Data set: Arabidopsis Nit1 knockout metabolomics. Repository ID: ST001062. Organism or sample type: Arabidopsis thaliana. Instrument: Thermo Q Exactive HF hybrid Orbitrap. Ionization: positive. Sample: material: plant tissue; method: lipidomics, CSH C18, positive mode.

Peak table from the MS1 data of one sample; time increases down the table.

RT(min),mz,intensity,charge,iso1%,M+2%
1.07,383.2586,1.2e6,1,28,-
1.07,327.2324,3.9e5,1,33,-
1.08,220.9347,5.6e5,-,-,-
1.08,478.2935,5.3e5,1,27,-
1.09,364.2698,8.4e5,1,16,-
1.09,347.2432,3.9e5,1,23,-
1.09,392.3013,3.7e5,1,20,-
1.11,599.4104,3.2e6,1,42,11
1.11,690.4353,3.9e5,1,36,-
1.11,567.2940,3.7e5,1,39,-
1.11,358.2017,4.0e6,1,24,3
1.11,335.1258,1.6e6,1,23,-
1.11,340.2827,7.6e5,1,21,-
1.11,351.0999,4.9e5,-,-,-
1.15,520.3405,2.0e6,1,32,6
1.15,268.1941,1.7e6,-,-,-
1.15,184.0998,6.6e5,-,-,-
1.15,259.1477,4.7e5,-,-,-
1.15,797.4459,3.7e6,1,43,13
1.15,792.4905,2.9e6,1,45,13
1.15,613.4109,9.9e5,1,39,-
1.15,466.2934,9.3e5,1,19,-
1.15,820.5219,6.6e5,1,39,-
1.17,478.2934,4.0e5,1,23,-
1.19,399.2511,3.4e6,1,19,4
1.19,397.2931,7.1e5,1,25,-
1.19,444.3091,3.5e5,1,25,-
1.20,366.2642,5.3e5,-,-,-
1.20,299.2011,3.3e5,2,46,-
1.21,409.2741,3.7e6,1,32,6
1.21,317.1152,8.6e5,1,20,-
1.21,357.3005,4.7e5,-,-,-
1.22,1001.5708,3.3e5,-,-,-
1.23,247.2271,5.6e5,-,-,-
1.24,383.2585,8.9e5,1,26,-
1.25,510.2572,7.8e5,1,23,-
1.25,417.3342,3.2e5,1,33,-
1.26,418.3530,3.2e6,1,28,-
1.26,488.2752,2.1e6,1,23,5
1.26,390.3217,2.0e6,1,24,4
1.26,355.2846,1.9e6,1,21,-
1.26,373.2952,1.6e6,1,21,-
1.26,411.2511,6.0e5,1,28,-
1.27,632.3927,4.0e5,1,35,-
1.32,1045.0773,3.1e6,2,135,-
1.32,1044.8268,1.5e6,-,-,-
1.32,502.3169,1.2e6,1,31,-
1.32,663.3723,8.3e5,1,37,-
1.32,530.3482,7.8e5,1,36,-
1.32,485.2903,6.7e5,1,25,-
1.32,690.4347,4.9e5,1,35,-
1.32,569.3094,4.2e5,1,31,-
1.32,1049.5824,3.6e5,-,-,-
1.33,1049.3321,6.1e5,1,17,14
1.33,1048.5811,7.9e5,2,104,-
1.33,435.2901,4.1e5,-,-,-
1.33,260.2377,3.7e5,1,23,-
1.33,1048.3306,3.4e5,-,-,-
1.34,1048.8315,1.2e6,1,30,-
1.34,125.9864,3.7e5,-,-,-
1.35,678.4350,3.6e5,1,35,-
1.37,272.2586,8.1e5,1,13,-
1.38,496.3404,2.7e6,1,26,4
1.39,672.4245,2.9e6,1,38,10
1.41,433.2742,4.8e5,1,31,-
1.41,522.3561,4.1e5,1,39,-
1.41,302.3056,3.9e5,1,24,-
1.41,149.0235,3.9e6,-,-,-
1.41,395.2772,3.2e6,1,26,3
1.41,141.0006,3.1e6,-,-,-
1.41,784.4770,2.2e6,1,46,11
1.41,390.3218,1.3e6,1,24,-
1.41,418.3531,1.2e6,1,21,-
1.41,373.2953,5.8e5,1,21,-
1.41,355.2846,5.7e5,1,29,-
1.41,454.2930,5.6e5,1,26,-
1.43,291.2323,5.3e5,1,22,-
1.45,125.9864,3.3e5,-,-,-
1.46,332.3315,1.3e6,1,25,-
1.47,615.2460,4.0e5,1,41,23
1.48,149.0235,4.0e6,-,-,-
1.48,141.0006,2.6e6,-,-,-
1.48,690.4354,3.2e5,1,34,11
1.48,349.2529,1.3e6,-,-,-
1.50,300.2900,6.9e5,1,17,-
1.52,228.2325,2.0e6,1,16,-
1.52,1041.0785,2.7e6,2,118,-
1.52,1041.8301,2.1e6,1,7,-
1.52,825.4771,1.6e6,1,50,17
1.52,820.5222,9.0e5,1,47,16
1.52,403.2330,5.2e5,1,35,-
1.52,425.2149,3.3e5,-,-,-
1.52,619.4349,3.2e5,1,50,-
1.53,1041.3292,3.7e6,1,20,-
1.53,1040.8281,1.2e6,-,-,-
1.53,305.2478,1.0e6,-,-,-
1.53,522.3563,3.3e5,1,33,-
1.54,722.5059,3.8e5,1,34,-
1.54,678.4803,3.7e5,1,46,-
1.55,293.2477,1.2e6,1,25,-
1.56,409.2741,1.3e6,1,29,3
1.56,698.4376,9.9e5,1,36,10
1.56,663.3722,9.6e5,1,40,-
1.56,634.4533,7.0e5,1,34,-
1.56,689.3883,6.3e5,1,37,-
1.56,532.3371,5.0e5,1,32,-
1.56,360.2537,4.4e5,-,-,-
1.56,1042.5811,4.3e5,-,-,-
1.57,590.4268,6.6e5,1,43,6
1.57,658.4168,4.5e5,1,39,-
1.57,304.2486,4.3e5,-,-,-
1.57,633.4160,4.0e5,1,49,10
1.58,546.4005,6.9e5,1,35,-
1.58,502.3742,6.7e5,1,28,-
1.58,675.3725,3.7e5,1,34,-
1.58,655.3987,3.3e5,-,-,-
1.59,375.2511,7.5e5,1,19,-
1.59,370.2955,6.8e5,1,16,-
1.59,458.3479,4.9e5,1,31,-
1.59,414.3218,3.8e5,1,33,-
1.60,242.2844,1.3e6,1,18,-
1.60,1044.5824,1.1e6,2,142,-
1.60,214.0742,3.9e5,-,-,-
1.60,299.2584,6.1e5,1,23,-
1.60,1044.3318,4.9e5,-,-,-
1.61,702.4716,2.9e6,1,37,8
1.61,784.4768,2.0e6,1,45,11
1.61,1044.8328,1.9e6,2,71,-
1.61,284.3314,6.6e5,1,18,-
1.61,330.2430,4.4e5,1,25,-
1.63,375.3220,8.6e5,1,22,-
1.64,671.2725,1.4e6,1,62,21
1.64,181.1224,1.4e6,1,11,-
1.64,634.4083,1.0e6,1,38,8
1.64,633.1968,5.1e5,1,53,18
1.64,450.3429,4.4e5,-,-,-
1.64,172.1334,3.6e5,-,-,-
1.64,611.2143,3.6e5,1,62,23
1.65,427.2670,1.2e6,1,23,3
1.65,654.4350,9.3e5,1,36,14
1.66,422.3115,8.8e5,1,26,-
1.66,256.3000,4.1e5,1,21,-
1.66,581.3997,4.0e5,1,47,-
1.67,402.3581,4.2e5,1,23,-
1.68,375.2513,3.3e6,1,20,3
1.68,370.2955,8.9e5,1,24,-
1.68,353.2688,4.6e5,1,23,-
1.68,391.2249,3.2e5,-,-,-
1.70,692.4506,4.9e5,1,41,-
1.70,682.4065,4.7e5,1,31,-
1.71,660.4245,2.2e6,1,37,10
1.71,127.5864,7.3e5,-,-,-
1.71,548.3119,6.0e5,1,33,-
1.71,594.3082,4.9e5,1,27,-
1.71,127.5894,4.9e5,-,-,-
1.71,600.3261,4.3e5,1,32,-
1.71,529.3295,3.7e5,2,61,-
1.72,590.2970,4.8e5,1,33,38
1.73,619.4357,3.2e5,1,37,-
1.74,634.4084,8.7e5,1,38,5
1.74,530.3487,5.7e5,1,27,-
1.74,485.2905,3.7e5,1,29,-
1.75,372.3476,4.5e5,1,24,-
1.75,639.4030,4.4e5,-,-,-
1.75,325.2352,3.8e5,-,-,-
1.78,141.0006,2.8e6,-,-,-
1.79,674.4404,3.7e6,1,39,9
1.79,786.4927,2.7e6,1,44,13
1.79,696.4221,3.6e5,1,39,-
1.81,427.2670,6.2e5,1,25,-
1.81,422.3116,4.5e5,-,-,-
1.84,401.2842,5.2e5,1,31,-
1.85,556.4427,4.4e5,1,25,-
1.86,744.4460,5.5e5,1,45,-
1.86,375.2687,1.3e6,1,31,-
1.86,512.4163,4.5e5,1,30,-
1.87,700.4559,1.9e6,1,37,11
1.87,812.5083,1.4e6,1,53,12
1.87,424.3637,8.9e5,1,33,-
1.87,468.3900,6.7e5,1,28,-
1.87,632.3923,3.7e5,1,33,-
1.88,380.3373,9.8e5,1,25,-
1.88,292.2848,5.5e5,1,16,-
1.89,435.2898,2.5e6,1,36,-
1.89,523.2464,2.3e6,1,33,8
1.89,163.1330,1.4e6,-,-,-
1.89,666.4352,1.3e6,1,36,-
1.89,336.3112,1.2e6,1,21,-
1.89,337.2013,1.1e6,1,23,-
1.89,529.3279,1.1e6,-,-,-
1.89,572.3955,8.2e5,1,55,15
1.89,275.2585,6.5e5,1,15,-
1.89,715.4037,5.2e5,1,43,-
1.89,319.2845,4.8e5,-,-,-
1.89,125.5767,4.5e5,-,-,-
1.89,553.3280,3.8e5,1,44,-
1.89,189.1123,3.8e5,-,-,-
1.89,558.3800,3.3e5,1,39,-
1.89,619.4352,3.3e5,1,35,-
1.89,133.1014,3.2e5,-,-,-
